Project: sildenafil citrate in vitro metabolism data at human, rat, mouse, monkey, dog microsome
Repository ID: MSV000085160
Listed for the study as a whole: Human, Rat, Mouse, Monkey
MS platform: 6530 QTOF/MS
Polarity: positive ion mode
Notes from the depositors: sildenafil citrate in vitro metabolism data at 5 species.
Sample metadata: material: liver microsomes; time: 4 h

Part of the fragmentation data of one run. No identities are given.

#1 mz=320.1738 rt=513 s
| m/z | rel. int. |
|---|---|
| 100.050 | 43 |
| 109.070 | 15 |
| 117.021 | 26 |
| 119.034 | 21 |
| 120.952 | 69 |
| 122.074 | 17 |
| 130.953 | 17 |
| 132.060 | 24 |
| 140.952 | 28 |
| 162.920 | 64 |
| 174.104 | 25 |
| 175.071 | 24 |
| 182.906 | 62 |
| 184.914 | 27 |
| 198.934 | 23 |
| 200.918 | 19 |
| 201.957 | 32 |
| 202.908 | 100 |
| 204.926 | 20 |
| 220.927 | 20 |
| 226.906 | 29 |
| 238.889 | 41 |

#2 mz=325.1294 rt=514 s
| m/z | rel. int. |
|---|---|
| 120.957 | 44 |
| 124.938 | 10 |
| 125.910 | 9 |
| 127.875 | 20 |
| 138.965 | 13 |
| 140.961 | 5 |
| 146.099 | 6 |
| 146.957 | 10 |
| 150.982 | 11 |
| 153.004 | 6 |
| 154.963 | 10 |
| 164.869 | 7 |
| 170.941 | 11 |
| 178.900 | 14 |
| 184.896 | 12 |
| 196.961 | 12 |
| 202.912 | 100 |
| 220.916 | 43 |
| 244.874 | 7 |
| 262.889 | 6 |
| 264.870 | 7 |
| 265.270 | 6 |

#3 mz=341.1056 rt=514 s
| m/z | rel. int. |
|---|---|
| 120.947 | 3 |
| 133.059 | 6 |
| 134.005 | 2 |
| 134.959 | 8 |
| 148.117 | 5 |
| 167.866 | 2 |
| 175.829 | 3 |
| 183.899 | 14 |
| 184.906 | 3 |
| 200.916 | 5 |
| 202.909 | 100 |
| 202.984 | 4 |
| 203.885 | 10 |
| 204.904 | 8 |
| 206.164 | 2 |
| 213.986 | 6 |
| 214.857 | 6 |
| 220.920 | 18 |
| 228.155 | 2 |
| 254.847 | 13 |
| 339.151 | 3 |

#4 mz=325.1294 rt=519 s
| m/z | rel. int. |
|---|---|
| 105.006 | 18 |
| 121.997 | 16 |
| 126.983 | 5 |
| 136.061 | 14 |
| 142.923 | 13 |
| 146.975 | 9 |
| 168.905 | 4 |
| 173.052 | 4 |
| 180.871 | 7 |
| 184.900 | 11 |
| 198.906 | 9 |
| 202.910 | 100 |
| 214.957 | 3 |
| 218.933 | 6 |
| 220.921 | 37 |
| 221.884 | 7 |
| 221.927 | 6 |
| 239.128 | 8 |
| 243.136 | 3 |
| 262.814 | 8 |
| 262.873 | 10 |
| 282.891 | 10 |

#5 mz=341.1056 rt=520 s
| m/z | rel. int. |
|---|---|
| 105.050 | 14 |
| 122.968 | 13 |
| 136.923 | 7 |
| 151.950 | 7 |
| 156.951 | 5 |
| 159.893 | 4 |
| 160.936 | 4 |
| 166.038 | 5 |
| 178.954 | 7 |
| 184.898 | 25 |
| 188.923 | 3 |
| 189.892 | 4 |
| 202.907 | 100 |
| 202.973 | 3 |
| 220.919 | 47 |
| 222.866 | 8 |
| 224.929 | 9 |
| 239.986 | 10 |
| 262.887 | 5 |
| 264.892 | 9 |
| 291.867 | 5 |
| 292.173 | 3 |

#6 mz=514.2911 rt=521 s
| m/z | rel. int. |
|---|---|
| 100.050 | 31 |
| 101.040 | 10 |
| 112.092 | 21 |
| 147.966 | 9 |
| 234.148 | 9 |
| 263.051 | 9 |
| 263.763 | 15 |
| 263.838 | 8 |
| 293.123 | 12 |
| 311.178 | 25 |
| 312.147 | 10 |
| 332.845 | 33 |
| 342.789 | 100 |
| 354.130 | 11 |
| 358.251 | 8 |
| 369.785 | 21 |
| 376.801 | 26 |
| 381.064 | 15 |
| 386.828 | 28 |
| 390.792 | 24 |
| 416.842 | 17 |
| 424.777 | 29 |

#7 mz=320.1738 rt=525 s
| m/z | rel. int. |
|---|---|
| 100.047 | 49 |
| 102.944 | 28 |
| 103.964 | 16 |
| 121.057 | 22 |
| 133.879 | 57 |
| 134.914 | 47 |
| 140.952 | 27 |
| 142.156 | 23 |
| 147.907 | 25 |
| 149.061 | 18 |
| 150.835 | 19 |
| 155.082 | 16 |
| 177.060 | 18 |
| 180.905 | 21 |
| 183.911 | 38 |
| 184.904 | 81 |
| 200.925 | 69 |
| 202.906 | 100 |
| 204.909 | 20 |
| 230.019 | 30 |
| 242.893 | 26 |
| 244.876 | 53 |

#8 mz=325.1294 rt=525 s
| m/z | rel. int. |
|---|---|
| 118.919 | 22 |
| 121.976 | 11 |
| 122.943 | 13 |
| 127.976 | 19 |
| 128.944 | 10 |
| 136.059 | 17 |
| 138.897 | 34 |
| 139.973 | 17 |
| 140.914 | 38 |
| 142.032 | 11 |
| 168.903 | 16 |
| 175.898 | 10 |
| 182.906 | 9 |
| 186.905 | 31 |
| 200.917 | 16 |
| 202.911 | 93 |
| 208.934 | 15 |
| 220.919 | 100 |
| 222.858 | 10 |
| 244.879 | 22 |
| 264.894 | 22 |
| 275.837 | 10 |

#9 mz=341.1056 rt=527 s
| m/z | rel. int. |
|---|---|
| 124.921 | 9 |
| 136.932 | 14 |
| 142.945 | 16 |
| 150.905 | 10 |
| 151.921 | 11 |
| 157.005 | 6 |
| 158.957 | 5 |
| 160.913 | 15 |
| 162.897 | 5 |
| 165.949 | 12 |
| 178.899 | 11 |
| 202.910 | 100 |
| 203.171 | 4 |
| 203.925 | 6 |
| 204.907 | 9 |
| 206.246 | 4 |
| 209.060 | 8 |
| 209.930 | 5 |
| 218.942 | 19 |
| 220.919 | 28 |
| 224.927 | 6 |
| 228.922 | 9 |

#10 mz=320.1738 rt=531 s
| m/z | rel. int. |
|---|---|
| 100.048 | 64 |
| 118.067 | 9 |
| 122.947 | 24 |
| 139.030 | 20 |
| 140.906 | 21 |
| 146.065 | 24 |
| 146.113 | 19 |
| 147.901 | 44 |
| 176.081 | 10 |
| 177.047 | 25 |
| 184.923 | 30 |
| 186.073 | 11 |
| 186.924 | 28 |
| 192.902 | 19 |
| 198.922 | 12 |
| 202.909 | 100 |
| 203.039 | 7 |
| 203.182 | 8 |
| 216.916 | 17 |
| 220.869 | 10 |
| 230.924 | 10 |
| 306.851 | 7 |

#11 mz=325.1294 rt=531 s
| m/z | rel. int. |
|---|---|
| 104.979 | 7 |
| 128.958 | 22 |
| 136.932 | 14 |
| 139.926 | 6 |
| 143.917 | 5 |
| 147.902 | 9 |
| 160.896 | 14 |
| 184.897 | 28 |
| 187.874 | 10 |
| 189.023 | 19 |
| 189.929 | 19 |
| 199.888 | 5 |
| 200.906 | 10 |
| 202.911 | 100 |
| 203.081 | 6 |
| 203.913 | 15 |
| 204.914 | 13 |
| 206.831 | 13 |
| 220.877 | 20 |
| 220.926 | 62 |
| 221.932 | 7 |
| 262.877 | 9 |

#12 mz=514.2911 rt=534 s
| m/z | rel. int. |
|---|---|
| 136.068 | 37 |
| 155.103 | 16 |
| 165.079 | 44 |
| 179.872 | 14 |
| 198.017 | 100 |
| 229.896 | 13 |
| 254.958 | 11 |
| 267.115 | 40 |
| 267.858 | 12 |
| 272.894 | 25 |
| 288.951 | 27 |
| 316.796 | 79 |
| 316.876 | 12 |
| 330.859 | 29 |
| 364.817 | 26 |
| 389.475 | 11 |
| 389.768 | 11 |
| 406.862 | 32 |
| 409.808 | 31 |
| 420.783 | 15 |
| 425.520 | 15 |
| 450.253 | 14 |

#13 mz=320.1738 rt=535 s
| m/z | rel. int. |
|---|---|
| 101.047 | 22 |
| 118.918 | 16 |
| 122.076 | 10 |
| 135.052 | 8 |
| 139.913 | 14 |
| 140.953 | 16 |
| 159.906 | 10 |
| 162.065 | 6 |
| 168.902 | 16 |
| 172.902 | 43 |
| 182.911 | 27 |
| 184.912 | 22 |
| 185.941 | 12 |
| 188.898 | 70 |
| 189.058 | 11 |
| 200.004 | 14 |
| 200.928 | 23 |
| 202.908 | 100 |
| 204.909 | 12 |
| 230.027 | 23 |
| 297.076 | 6 |
| 304.226 | 6 |

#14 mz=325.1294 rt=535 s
| m/z | rel. int. |
|---|---|
| 140.948 | 7 |
| 144.981 | 28 |
| 154.117 | 6 |
| 161.056 | 11 |
| 165.009 | 13 |
| 170.882 | 8 |
| 172.987 | 6 |
| 177.888 | 14 |
| 180.929 | 21 |
| 184.910 | 7 |
| 186.917 | 6 |
| 188.924 | 26 |
| 202.908 | 100 |
| 203.912 | 9 |
| 217.939 | 11 |
| 220.914 | 92 |
| 221.883 | 17 |
| 240.924 | 13 |
| 244.874 | 13 |
| 254.838 | 12 |
| 282.897 | 17 |
| 307.058 | 8 |

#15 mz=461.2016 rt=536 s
| m/z | rel. int. |
|---|---|
| 100.099 | 100 |
| 101.092 | 12 |
| 111.973 | 27 |
| 132.097 | 20 |
| 136.058 | 27 |
| 149.093 | 40 |
| 152.087 | 62 |
| 196.066 | 15 |
| 214.077 | 28 |
| 238.896 | 8 |
| 239.062 | 31 |
| 240.868 | 44 |
| 269.102 | 99 |
| 282.904 | 9 |
| 285.131 | 28 |
| 297.139 | 10 |
| 320.860 | 21 |
| 325.983 | 14 |
| 336.973 | 12 |
| 337.019 | 7 |
| 404.838 | 12 |
| 434.840 | 18 |

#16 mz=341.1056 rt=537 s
| m/z | rel. int. |
|---|---|
| 103.054 | 15 |
| 108.964 | 23 |
| 125.068 | 9 |
| 140.957 | 11 |
| 146.931 | 5 |
| 164.867 | 14 |
| 178.075 | 8 |
| 178.896 | 7 |
| 179.875 | 11 |
| 188.923 | 16 |
| 193.078 | 14 |
| 198.902 | 8 |
| 202.905 | 100 |
| 204.890 | 8 |
| 208.920 | 7 |
| 209.891 | 8 |
| 220.924 | 55 |
| 228.895 | 14 |
| 228.925 | 7 |
| 234.923 | 20 |
| 264.896 | 5 |
| 327.804 | 16 |

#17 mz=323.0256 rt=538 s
| m/z | rel. int. |
|---|---|
| 118.090 | 9 |
| 129.011 | 5 |
| 132.972 | 8 |
| 137.064 | 9 |
| 140.959 | 6 |
| 142.055 | 6 |
| 156.058 | 8 |
| 165.057 | 7 |
| 168.920 | 3 |
| 177.056 | 8 |
| 180.894 | 7 |
| 184.899 | 7 |
| 185.142 | 6 |
| 202.912 | 100 |
| 203.967 | 6 |
| 220.924 | 12 |
| 221.135 | 3 |
| 232.871 | 11 |
| 244.872 | 5 |
| 246.040 | 13 |
| 262.893 | 7 |
| 287.822 | 3 |

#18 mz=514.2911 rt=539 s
| m/z | rel. int. |
|---|---|
| 100.046 | 100 |
| 113.069 | 11 |
| 150.050 | 19 |
| 165.055 | 43 |
| 170.089 | 17 |
| 176.888 | 18 |
| 210.132 | 16 |
| 210.162 | 9 |
| 244.897 | 20 |
| 268.965 | 22 |
| 290.986 | 41 |
| 301.850 | 9 |
| 302.263 | 16 |
| 305.847 | 17 |
| 308.840 | 13 |
| 322.905 | 24 |
| 334.340 | 9 |
| 340.090 | 16 |
| 356.856 | 21 |
| 409.823 | 14 |
| 409.909 | 27 |
| 411.772 | 32 |

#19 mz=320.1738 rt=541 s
| m/z | rel. int. |
|---|---|
| 100.095 | 35 |
| 114.998 | 43 |
| 118.913 | 52 |
| 119.046 | 51 |
| 125.063 | 56 |
| 138.910 | 96 |
| 139.994 | 44 |
| 147.121 | 28 |
| 149.073 | 20 |
| 152.909 | 50 |
| 161.057 | 70 |
| 164.942 | 41 |
| 184.897 | 63 |
| 200.926 | 25 |
| 202.906 | 100 |
| 216.859 | 33 |
| 217.053 | 34 |
| 219.008 | 18 |
| 220.918 | 77 |
| 228.996 | 41 |
| 237.859 | 19 |
| 245.032 | 43 |

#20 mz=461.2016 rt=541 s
| m/z | rel. int. |
|---|---|
| 100.101 | 94 |
| 103.035 | 20 |
| 143.016 | 15 |
| 150.051 | 26 |
| 153.043 | 25 |
| 185.043 | 19 |
| 240.059 | 46 |
| 268.090 | 34 |
| 269.106 | 100 |
| 270.113 | 16 |
| 272.855 | 27 |
| 283.124 | 21 |
| 287.087 | 29 |
| 287.844 | 37 |
| 297.131 | 29 |
| 298.148 | 15 |
| 298.889 | 24 |
| 300.891 | 17 |
| 314.298 | 17 |
| 323.874 | 25 |
| 328.146 | 21 |
| 344.799 | 15 |

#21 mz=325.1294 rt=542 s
| m/z | rel. int. |
|---|---|
| 112.999 | 11 |
| 120.950 | 11 |
| 122.945 | 41 |
| 124.079 | 6 |
| 139.912 | 12 |
| 140.907 | 22 |
| 146.936 | 14 |
| 146.976 | 31 |
| 165.117 | 18 |
| 175.914 | 38 |
| 181.146 | 13 |
| 184.899 | 70 |
| 186.910 | 9 |
| 190.953 | 35 |
| 192.976 | 6 |
| 194.975 | 22 |
| 202.908 | 100 |
| 202.975 | 7 |
| 204.067 | 10 |
| 220.923 | 57 |
| 222.219 | 7 |
| 232.874 | 10 |

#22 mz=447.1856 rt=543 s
| m/z | rel. int. |
|---|---|
| 109.061 | 39 |
| 120.088 | 34 |
| 125.059 | 25 |
| 136.062 | 38 |
| 141.065 | 88 |
| 150.056 | 42 |
| 171.060 | 35 |
| 212.080 | 43 |
| 232.979 | 26 |
| 241.109 | 23 |
| 267.862 | 25 |
| 269.102 | 100 |
| 270.106 | 72 |
| 271.128 | 59 |
| 277.826 | 39 |
| 283.115 | 64 |
| 285.102 | 20 |
| 286.902 | 59 |
| 298.140 | 35 |
| 322.848 | 41 |
| 342.815 | 42 |
| 369.944 | 23 |

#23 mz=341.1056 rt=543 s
| m/z | rel. int. |
|---|---|
| 109.030 | 48 |
| 117.063 | 8 |
| 126.874 | 8 |
| 135.843 | 9 |
| 143.148 | 8 |
| 176.903 | 18 |
| 184.893 | 34 |
| 185.910 | 17 |
| 190.929 | 9 |
| 196.870 | 14 |
| 198.929 | 8 |
| 200.921 | 16 |
| 202.029 | 17 |
| 202.911 | 85 |
| 204.959 | 14 |
| 206.893 | 8 |
| 220.920 | 100 |
| 222.875 | 8 |
| 222.937 | 30 |
| 223.875 | 16 |
| 246.908 | 30 |
| 320.828 | 20 |

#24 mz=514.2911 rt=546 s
| m/z | rel. int. |
|---|---|
| 100.048 | 100 |
| 117.054 | 62 |
| 136.065 | 30 |
| 157.965 | 41 |
| 184.885 | 10 |
| 226.925 | 22 |
| 262.902 | 27 |
| 276.097 | 13 |
| 278.841 | 10 |
| 279.160 | 13 |
| 281.132 | 10 |
| 289.860 | 14 |
| 293.839 | 12 |
| 318.957 | 70 |
| 320.860 | 13 |
| 342.815 | 66 |
| 359.806 | 12 |
| 375.793 | 13 |
| 406.758 | 31 |
| 408.840 | 20 |
| 415.483 | 11 |
| 479.811 | 24 |

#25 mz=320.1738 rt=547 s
| m/z | rel. int. |
|---|---|
| 100.047 | 56 |
| 100.918 | 39 |
| 105.073 | 30 |
| 112.976 | 26 |
| 118.916 | 43 |
| 122.946 | 56 |
| 125.059 | 53 |
| 127.021 | 38 |
| 135.995 | 37 |
| 136.055 | 36 |
| 139.002 | 29 |
| 140.917 | 36 |
| 143.110 | 23 |
| 154.955 | 24 |
| 161.073 | 54 |
| 168.904 | 28 |
| 179.037 | 44 |
| 183.914 | 61 |
| 184.896 | 29 |
| 202.915 | 100 |
| 205.057 | 28 |
| 226.881 | 29 |

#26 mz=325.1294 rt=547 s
| m/z | rel. int. |
|---|---|
| 100.970 | 26 |
| 104.941 | 19 |
| 106.965 | 12 |
| 123.006 | 11 |
| 125.939 | 11 |
| 127.875 | 11 |
| 132.083 | 14 |
| 136.931 | 12 |
| 144.055 | 24 |
| 156.960 | 79 |
| 162.927 | 24 |
| 171.869 | 12 |
| 172.851 | 36 |
| 176.054 | 8 |
| 184.898 | 64 |
| 185.921 | 49 |
| 188.021 | 17 |
| 200.926 | 7 |
| 202.911 | 47 |
| 220.922 | 100 |
| 221.912 | 23 |
| 244.873 | 42 |

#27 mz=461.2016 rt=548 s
| m/z | rel. int. |
|---|---|
| 100.099 | 100 |
| 120.042 | 42 |
| 147.062 | 37 |
| 198.889 | 24 |
| 212.820 | 19 |
| 213.105 | 12 |
| 229.024 | 33 |
| 240.870 | 14 |
| 242.124 | 14 |
| 269.104 | 29 |
| 270.115 | 17 |
| 278.929 | 35 |
| 285.093 | 20 |
| 292.856 | 13 |
| 293.815 | 21 |
| 297.139 | 23 |
| 298.142 | 19 |
| 314.142 | 45 |
| 315.146 | 53 |
| 333.900 | 22 |
| 353.797 | 48 |
| 364.862 | 36 |

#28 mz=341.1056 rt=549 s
| m/z | rel. int. |
|---|---|
| 102.943 | 6 |
| 109.067 | 26 |
| 114.086 | 13 |
| 118.917 | 18 |
| 124.088 | 18 |
| 124.122 | 5 |
| 128.048 | 5 |
| 136.065 | 19 |
| 162.959 | 7 |
| 176.109 | 23 |
| 182.912 | 7 |
| 184.902 | 5 |
| 191.986 | 5 |
| 200.917 | 15 |
| 202.910 | 100 |
| 204.008 | 5 |
| 205.104 | 8 |
| 216.895 | 15 |
| 220.920 | 75 |
| 222.989 | 18 |
| 225.912 | 7 |
| 262.863 | 9 |

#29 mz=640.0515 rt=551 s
| m/z | rel. int. |
|---|---|
| 136.062 | 100 |
| 137.061 | 12 |
| 176.991 | 2 |
| 194.096 | 4 |
| 221.118 | 9 |
| 251.106 | 10 |
| 303.101 | 6 |
| 330.051 | 5 |
| 394.428 | 3 |
| 400.893 | 7 |
| 428.034 | 9 |
| 429.038 | 3 |
| 464.855 | 3 |

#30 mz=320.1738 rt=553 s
| m/z | rel. int. |
|---|---|
| 100.046 | 13 |
| 105.952 | 34 |
| 113.950 | 15 |
| 125.055 | 17 |
| 129.068 | 15 |
| 132.916 | 25 |
| 132.952 | 29 |
| 133.060 | 25 |
| 140.962 | 25 |
| 143.032 | 16 |
| 144.903 | 11 |
| 145.019 | 26 |
| 148.917 | 22 |
| 167.063 | 18 |
| 180.970 | 16 |
| 183.913 | 37 |
| 185.054 | 21 |
| 186.913 | 27 |
| 187.911 | 32 |
| 196.966 | 20 |
| 202.911 | 100 |
| 203.041 | 25 |

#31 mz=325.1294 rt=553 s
| m/z | rel. int. |
|---|---|
| 108.966 | 22 |
| 109.899 | 19 |
| 120.963 | 16 |
| 128.959 | 15 |
| 130.960 | 21 |
| 142.070 | 10 |
| 151.057 | 15 |
| 152.904 | 19 |
| 162.963 | 31 |
| 164.975 | 16 |
| 176.949 | 20 |
| 183.037 | 21 |
| 200.931 | 10 |
| 202.910 | 100 |
| 204.924 | 11 |
| 208.883 | 24 |
| 208.923 | 28 |
| 220.920 | 98 |
| 228.878 | 13 |
| 240.860 | 33 |
| 246.868 | 16 |
| 262.884 | 24 |

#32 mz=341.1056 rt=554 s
| m/z | rel. int. |
|---|---|
| 110.978 | 90 |
| 111.104 | 8 |
| 149.010 | 9 |
| 154.890 | 37 |
| 162.936 | 18 |
| 164.871 | 12 |
| 175.870 | 8 |
| 176.885 | 62 |
| 183.176 | 16 |
| 184.894 | 29 |
| 196.965 | 8 |
| 202.910 | 100 |
| 206.902 | 39 |
| 222.858 | 30 |
| 223.091 | 36 |
| 225.042 | 10 |
| 248.908 | 7 |
| 250.988 | 11 |
| 251.873 | 31 |
| 263.816 | 25 |
| 269.005 | 10 |
| 273.930 | 7 |

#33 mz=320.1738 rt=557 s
| m/z | rel. int. |
|---|---|
| 100.048 | 100 |
| 102.942 | 26 |
| 120.958 | 8 |
| 132.917 | 11 |
| 140.952 | 9 |
| 145.028 | 25 |
| 158.001 | 9 |
| 160.908 | 21 |
| 175.950 | 12 |
| 182.902 | 23 |
| 184.934 | 23 |
| 186.907 | 14 |
| 196.964 | 15 |
| 200.937 | 8 |
| 202.908 | 75 |
| 212.930 | 9 |
| 216.922 | 21 |
| 241.082 | 34 |
| 242.893 | 20 |
| 244.844 | 56 |
| 302.866 | 13 |
| 302.925 | 8 |

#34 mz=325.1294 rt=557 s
| m/z | rel. int. |
|---|---|
| 102.941 | 20 |
| 103.041 | 10 |
| 108.965 | 7 |
| 120.957 | 10 |
| 122.937 | 7 |
| 124.942 | 9 |
| 130.081 | 11 |
| 139.971 | 11 |
| 143.052 | 8 |
| 160.976 | 7 |
| 163.969 | 15 |
| 180.934 | 6 |
| 200.912 | 5 |
| 202.909 | 100 |
| 204.932 | 5 |
| 210.883 | 13 |
| 220.912 | 37 |
| 228.910 | 5 |
| 244.879 | 4 |
| 262.875 | 7 |
| 280.866 | 5 |
| 282.902 | 7 |

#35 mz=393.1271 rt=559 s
| m/z | rel. int. |
|---|---|
| 118.025 | 33 |
| 136.057 | 96 |
| 142.913 | 36 |
| 150.056 | 71 |
| 180.965 | 23 |
| 208.865 | 28 |
| 213.103 | 28 |
| 214.857 | 28 |
| 214.975 | 28 |
| 215.937 | 35 |
| 255.088 | 33 |
| 256.092 | 100 |
| 259.902 | 58 |
| 264.846 | 23 |
| 285.130 | 38 |
| 296.032 | 28 |
| 335.041 | 24 |
| 336.059 | 26 |
| 339.042 | 36 |
| 364.268 | 23 |
| 365.089 | 28 |
| 366.099 | 62 |

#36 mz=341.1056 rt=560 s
| m/z | rel. int. |
|---|---|
| 100.933 | 17 |
| 124.083 | 79 |
| 124.935 | 57 |
| 129.034 | 20 |
| 130.960 | 17 |
| 133.890 | 30 |
| 134.956 | 51 |
| 137.966 | 12 |
| 151.898 | 44 |
| 152.057 | 25 |
| 155.965 | 15 |
| 159.020 | 33 |
| 165.869 | 10 |
| 174.885 | 27 |
| 177.054 | 18 |
| 184.903 | 22 |
| 190.914 | 42 |
| 202.915 | 100 |
| 205.008 | 30 |
| 213.868 | 14 |
| 220.915 | 64 |
| 231.877 | 37 |

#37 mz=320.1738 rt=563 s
| m/z | rel. int. |
|---|---|
| 100.052 | 29 |
| 102.985 | 33 |
| 111.980 | 28 |
| 112.963 | 25 |
| 121.059 | 33 |
| 124.026 | 41 |
| 142.936 | 22 |
| 145.932 | 30 |
| 148.844 | 29 |
| 150.921 | 22 |
| 155.030 | 31 |
| 165.984 | 17 |
| 174.912 | 23 |
| 177.059 | 36 |
| 182.911 | 34 |
| 183.938 | 31 |
| 184.912 | 31 |
| 202.907 | 54 |
| 217.059 | 22 |
| 220.918 | 100 |
| 228.038 | 67 |
| 229.047 | 43 |

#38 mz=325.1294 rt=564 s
| m/z | rel. int. |
|---|---|
| 130.978 | 19 |
| 134.957 | 21 |
| 135.958 | 21 |
| 136.927 | 25 |
| 138.924 | 10 |
| 138.953 | 13 |
| 140.946 | 8 |
| 152.905 | 11 |
| 171.861 | 16 |
| 173.133 | 10 |
| 178.951 | 12 |
| 184.894 | 30 |
| 186.928 | 9 |
| 188.957 | 17 |
| 190.929 | 13 |
| 194.906 | 19 |
| 202.906 | 100 |
| 220.924 | 9 |
| 244.875 | 12 |
| 249.096 | 10 |
| 262.084 | 9 |
| 299.851 | 14 |

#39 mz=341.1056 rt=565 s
| m/z | rel. int. |
|---|---|
| 111.066 | 5 |
| 112.966 | 9 |
| 116.989 | 15 |
| 119.085 | 12 |
| 121.101 | 12 |
| 140.947 | 10 |
| 141.960 | 14 |
| 142.030 | 17 |
| 148.957 | 4 |
| 158.883 | 12 |
| 184.894 | 22 |
| 191.997 | 5 |
| 192.978 | 6 |
| 202.910 | 100 |
| 204.918 | 15 |
| 207.856 | 7 |
| 213.887 | 10 |
| 220.924 | 27 |
| 222.923 | 13 |
| 223.864 | 16 |
| 228.932 | 10 |
| 234.928 | 6 |

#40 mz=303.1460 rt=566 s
| m/z | rel. int. |
|---|---|
| 105.946 | 18 |
| 109.024 | 20 |
| 109.061 | 19 |
| 109.961 | 24 |
| 111.959 | 29 |
| 112.981 | 11 |
| 117.072 | 27 |
| 118.923 | 31 |
| 120.945 | 35 |
| 122.947 | 37 |
| 138.957 | 26 |
| 140.948 | 100 |
| 144.874 | 22 |
| 145.032 | 25 |
| 152.910 | 16 |
| 156.952 | 19 |
| 162.922 | 16 |
| 165.067 | 19 |
| 182.916 | 20 |
| 184.900 | 26 |
| 228.069 | 18 |
| 296.096 | 16 |

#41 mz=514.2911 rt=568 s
| m/z | rel. int. |
|---|---|
| 117.054 | 100 |
| 140.064 | 46 |
| 151.910 | 66 |
| 202.077 | 29 |
| 220.917 | 64 |
| 249.019 | 10 |
| 274.867 | 37 |
| 291.996 | 23 |
| 292.876 | 22 |
| 296.860 | 24 |
| 312.058 | 22 |
| 314.233 | 18 |
| 314.922 | 46 |
| 320.861 | 14 |
| 321.055 | 14 |
| 326.852 | 40 |
| 352.956 | 10 |
| 353.675 | 10 |
| 364.862 | 14 |
| 380.804 | 24 |
| 389.826 | 11 |
| 390.834 | 45 |

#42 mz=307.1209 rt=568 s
| m/z | rel. int. |
|---|---|
| 101.058 | 9 |
| 110.994 | 26 |
| 120.957 | 15 |
| 126.952 | 47 |
| 132.962 | 13 |
| 133.041 | 32 |
| 136.067 | 18 |
| 136.882 | 10 |
| 140.955 | 9 |
| 142.951 | 28 |
| 144.918 | 8 |
| 151.906 | 15 |
| 160.988 | 26 |
| 182.909 | 38 |
| 184.905 | 17 |
| 186.906 | 11 |
| 188.898 | 16 |
| 201.052 | 20 |
| 202.913 | 100 |
| 214.033 | 13 |
| 229.050 | 27 |
| 232.866 | 11 |

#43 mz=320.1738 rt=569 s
| m/z | rel. int. |
|---|---|
| 100.048 | 88 |
| 114.994 | 12 |
| 119.011 | 59 |
| 122.932 | 19 |
| 129.025 | 16 |
| 136.036 | 59 |
| 136.881 | 19 |
| 159.895 | 40 |
| 160.139 | 21 |
| 165.063 | 27 |
| 168.012 | 38 |
| 174.999 | 55 |
| 200.891 | 35 |
| 201.919 | 16 |
| 202.015 | 15 |
| 202.907 | 100 |
| 203.032 | 20 |
| 220.978 | 19 |
| 229.064 | 23 |
| 231.022 | 29 |
| 242.898 | 15 |
| 244.876 | 12 |

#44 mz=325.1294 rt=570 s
| m/z | rel. int. |
|---|---|
| 108.957 | 14 |
| 110.072 | 49 |
| 117.008 | 29 |
| 120.958 | 17 |
| 124.025 | 24 |
| 150.966 | 14 |
| 151.978 | 18 |
| 155.957 | 13 |
| 160.909 | 21 |
| 160.982 | 41 |
| 178.169 | 14 |
| 184.908 | 46 |
| 202.908 | 100 |
| 203.105 | 14 |
| 204.914 | 34 |
| 204.950 | 14 |
| 205.072 | 14 |
| 215.858 | 18 |
| 220.919 | 56 |
| 222.831 | 15 |
| 244.871 | 23 |
| 246.868 | 21 |

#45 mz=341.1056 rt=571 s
| m/z | rel. int. |
|---|---|
| 116.959 | 13 |
| 127.047 | 22 |
| 130.966 | 14 |
| 132.992 | 11 |
| 139.990 | 15 |
| 140.955 | 39 |
| 143.963 | 16 |
| 145.936 | 18 |
| 154.983 | 16 |
| 160.912 | 12 |
| 168.920 | 23 |
| 182.898 | 13 |
| 184.897 | 20 |
| 195.018 | 19 |
| 196.960 | 15 |
| 199.935 | 18 |
| 202.911 | 100 |
| 220.915 | 67 |
| 240.880 | 19 |
| 264.880 | 20 |
| 289.080 | 11 |
| 300.328 | 16 |

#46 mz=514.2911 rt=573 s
| m/z | rel. int. |
|---|---|
| 100.046 | 34 |
| 111.146 | 10 |
| 136.060 | 100 |
| 150.051 | 38 |
| 167.092 | 32 |
| 201.862 | 7 |
| 219.071 | 8 |
| 227.176 | 32 |
| 235.119 | 8 |
| 251.904 | 8 |
| 279.231 | 11 |
| 314.862 | 25 |
| 316.906 | 27 |
| 323.824 | 25 |
| 340.866 | 27 |
| 366.837 | 8 |
| 368.824 | 10 |
| 377.421 | 11 |
| 382.414 | 11 |
| 391.737 | 14 |
| 460.469 | 9 |
| 507.020 | 8 |

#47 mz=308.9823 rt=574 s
| m/z | rel. int. |
|---|---|
| 104.994 | 8 |
| 107.010 | 11 |
| 112.965 | 38 |
| 122.078 | 7 |
| 125.012 | 15 |
| 132.928 | 6 |
| 134.969 | 5 |
| 137.062 | 15 |
| 142.903 | 22 |
| 142.947 | 6 |
| 144.920 | 9 |
| 149.059 | 20 |
| 154.972 | 6 |
| 160.938 | 16 |
| 161.058 | 6 |
| 167.075 | 5 |
| 172.929 | 7 |
| 175.045 | 22 |
| 181.941 | 10 |
| 184.899 | 19 |
| 202.912 | 100 |
| 220.917 | 20 |

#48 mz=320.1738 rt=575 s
| m/z | rel. int. |
|---|---|
| 100.045 | 36 |
| 101.047 | 31 |
| 105.063 | 28 |
| 119.013 | 20 |
| 120.896 | 15 |
| 120.956 | 36 |
| 121.960 | 59 |
| 125.059 | 50 |
| 132.922 | 16 |
| 132.970 | 22 |
| 142.952 | 13 |
| 149.059 | 30 |
| 178.041 | 30 |
| 178.964 | 49 |
| 180.969 | 19 |
| 182.923 | 26 |
| 190.829 | 34 |
| 196.963 | 17 |
| 202.907 | 100 |
| 204.928 | 36 |
| 230.081 | 29 |
| 239.066 | 25 |

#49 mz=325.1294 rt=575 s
| m/z | rel. int. |
|---|---|
| 105.953 | 11 |
| 109.044 | 16 |
| 115.957 | 15 |
| 119.086 | 9 |
| 140.952 | 7 |
| 157.058 | 14 |
| 172.864 | 8 |
| 178.922 | 9 |
| 179.888 | 8 |
| 180.941 | 16 |
| 184.896 | 24 |
| 188.978 | 8 |
| 200.918 | 17 |
| 202.908 | 100 |
| 204.913 | 13 |
| 220.920 | 71 |
| 222.864 | 20 |
| 222.917 | 7 |
| 230.905 | 7 |
| 234.942 | 9 |
| 238.042 | 14 |
| 246.863 | 12 |

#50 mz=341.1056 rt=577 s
| m/z | rel. int. |
|---|---|
| 102.942 | 10 |
| 123.080 | 14 |
| 138.973 | 11 |
| 140.956 | 20 |
| 150.964 | 6 |
| 155.935 | 18 |
| 164.960 | 10 |
| 173.953 | 7 |
| 175.949 | 8 |
| 178.887 | 6 |
| 184.895 | 8 |
| 186.918 | 7 |
| 202.908 | 100 |
| 204.921 | 43 |
| 208.932 | 6 |
| 220.916 | 8 |
| 244.868 | 10 |
| 253.199 | 7 |
| 262.875 | 14 |
| 270.869 | 17 |
| 280.886 | 9 |
| 302.870 | 6 |

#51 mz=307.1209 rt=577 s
| m/z | rel. int. |
|---|---|
| 104.994 | 19 |
| 110.041 | 14 |
| 119.097 | 12 |
| 120.887 | 15 |
| 133.998 | 23 |
| 144.049 | 22 |
| 146.926 | 11 |
| 148.914 | 17 |
| 149.953 | 19 |
| 160.967 | 25 |
| 161.030 | 8 |
| 184.895 | 7 |
| 198.888 | 30 |
| 202.908 | 100 |
| 220.920 | 58 |
| 228.078 | 43 |
| 229.050 | 49 |
| 232.877 | 10 |
| 237.980 | 14 |
| 240.831 | 20 |
| 250.816 | 20 |
| 269.841 | 26 |

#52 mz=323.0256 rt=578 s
| m/z | rel. int. |
|---|---|
| 100.991 | 6 |
| 105.017 | 8 |
| 122.942 | 23 |
| 140.080 | 7 |
| 142.884 | 19 |
| 142.954 | 3 |
| 152.896 | 15 |
| 154.993 | 9 |
| 178.904 | 16 |
| 179.006 | 8 |
| 184.897 | 8 |
| 196.957 | 19 |
| 202.915 | 100 |
| 203.035 | 23 |
| 203.990 | 3 |
| 210.015 | 3 |
| 215.063 | 19 |
| 217.035 | 3 |
| 220.922 | 48 |
| 228.049 | 12 |
| 229.062 | 6 |
| 272.809 | 3 |

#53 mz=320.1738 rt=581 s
| m/z | rel. int. |
|---|---|
| 100.049 | 9 |
| 102.922 | 6 |
| 122.947 | 18 |
| 131.881 | 24 |
| 140.949 | 25 |
| 144.928 | 6 |
| 154.967 | 22 |
| 157.939 | 5 |
| 171.065 | 13 |
| 176.914 | 19 |
| 176.970 | 4 |
| 183.914 | 14 |
| 184.921 | 14 |
| 186.906 | 10 |
| 198.940 | 6 |
| 200.934 | 13 |
| 202.911 | 100 |
| 203.088 | 5 |
| 228.027 | 23 |
| 242.873 | 10 |
| 256.127 | 4 |
| 313.132 | 4 |

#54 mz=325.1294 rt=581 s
| m/z | rel. int. |
|---|---|
| 115.978 | 6 |
| 120.094 | 10 |
| 136.935 | 4 |
| 140.952 | 11 |
| 141.893 | 4 |
| 150.965 | 5 |
| 151.916 | 3 |
| 151.954 | 3 |
| 155.900 | 8 |
| 156.038 | 16 |
| 168.894 | 13 |
| 168.920 | 6 |
| 169.088 | 3 |
| 172.129 | 4 |
| 172.852 | 4 |
| 178.950 | 16 |
| 184.900 | 7 |
| 197.902 | 3 |
| 202.906 | 100 |
| 203.917 | 5 |
| 214.856 | 5 |
| 220.917 | 6 |

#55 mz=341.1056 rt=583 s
| m/z | rel. int. |
|---|---|
| 112.892 | 10 |
| 114.997 | 19 |
| 119.029 | 11 |
| 124.941 | 23 |
| 133.068 | 13 |
| 135.041 | 6 |
| 136.930 | 8 |
| 162.908 | 16 |
| 167.098 | 13 |
| 173.868 | 7 |
| 184.975 | 5 |
| 189.919 | 16 |
| 190.922 | 16 |
| 196.883 | 13 |
| 202.911 | 100 |
| 204.900 | 15 |
| 206.903 | 4 |
| 220.916 | 30 |
| 222.845 | 7 |
| 246.250 | 6 |
| 254.840 | 10 |
| 260.902 | 6 |

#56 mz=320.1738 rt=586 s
| m/z | rel. int. |
|---|---|
| 100.047 | 39 |
| 117.069 | 29 |
| 120.961 | 33 |
| 121.026 | 48 |
| 123.079 | 49 |
| 124.937 | 33 |
| 130.073 | 46 |
| 139.976 | 54 |
| 140.955 | 73 |
| 142.933 | 51 |
| 149.063 | 31 |
| 159.030 | 69 |
| 162.059 | 35 |
| 171.957 | 35 |
| 199.888 | 35 |
| 202.912 | 86 |
| 209.946 | 40 |
| 220.920 | 100 |
| 222.197 | 47 |
| 230.059 | 30 |
| 244.885 | 36 |
| 262.881 | 32 |

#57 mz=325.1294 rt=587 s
| m/z | rel. int. |
|---|---|
| 105.073 | 18 |
| 122.948 | 16 |
| 123.050 | 8 |
| 136.926 | 14 |
| 139.924 | 21 |
| 139.974 | 7 |
| 147.952 | 8 |
| 151.968 | 8 |
| 160.891 | 9 |
| 163.915 | 16 |
| 170.885 | 11 |
| 177.036 | 17 |
| 177.899 | 24 |
| 180.938 | 8 |
| 183.036 | 17 |
| 184.109 | 21 |
| 184.901 | 10 |
| 186.920 | 10 |
| 188.927 | 11 |
| 202.909 | 100 |
| 220.918 | 85 |
| 262.882 | 7 |

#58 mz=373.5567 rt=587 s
| m/z | rel. int. |
|---|---|
| 108.044 | 31 |
| 109.048 | 17 |
| 112.960 | 20 |
| 116.043 | 14 |
| 118.063 | 22 |
| 125.066 | 35 |
| 129.050 | 21 |
| 135.035 | 24 |
| 136.060 | 100 |
| 144.919 | 35 |
| 160.072 | 16 |
| 163.044 | 18 |
| 174.958 | 18 |
| 178.075 | 14 |
| 182.914 | 13 |
| 196.949 | 26 |
| 198.893 | 18 |
| 204.068 | 14 |
| 216.908 | 17 |
| 232.874 | 16 |
| 274.829 | 15 |
| 298.124 | 52 |

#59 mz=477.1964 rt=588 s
| m/z | rel. int. |
|---|---|
| 101.109 | 33 |
| 118.091 | 33 |
| 209.077 | 25 |
| 215.958 | 25 |
| 230.885 | 46 |
| 268.089 | 44 |
| 269.102 | 42 |
| 270.101 | 32 |
| 270.822 | 21 |
| 271.100 | 22 |
| 283.817 | 87 |
| 297.122 | 34 |
| 298.137 | 100 |
| 299.055 | 29 |
| 317.074 | 36 |
| 339.838 | 33 |
| 350.949 | 36 |
| 362.784 | 36 |
| 366.194 | 22 |
| 384.805 | 37 |
| 390.095 | 24 |
| 403.151 | 32 |

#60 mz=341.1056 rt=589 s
| m/z | rel. int. |
|---|---|
| 121.094 | 11 |
| 123.078 | 51 |
| 125.012 | 9 |
| 149.916 | 18 |
| 158.967 | 10 |
| 162.092 | 9 |
| 165.073 | 56 |
| 171.863 | 34 |
| 179.088 | 40 |
| 184.891 | 39 |
| 184.928 | 12 |
| 185.098 | 58 |
| 188.918 | 8 |
| 194.877 | 63 |
| 194.948 | 8 |
| 197.966 | 12 |
| 202.911 | 100 |
| 203.096 | 10 |
| 212.985 | 22 |
| 220.921 | 32 |
| 232.872 | 31 |
| 262.879 | 9 |
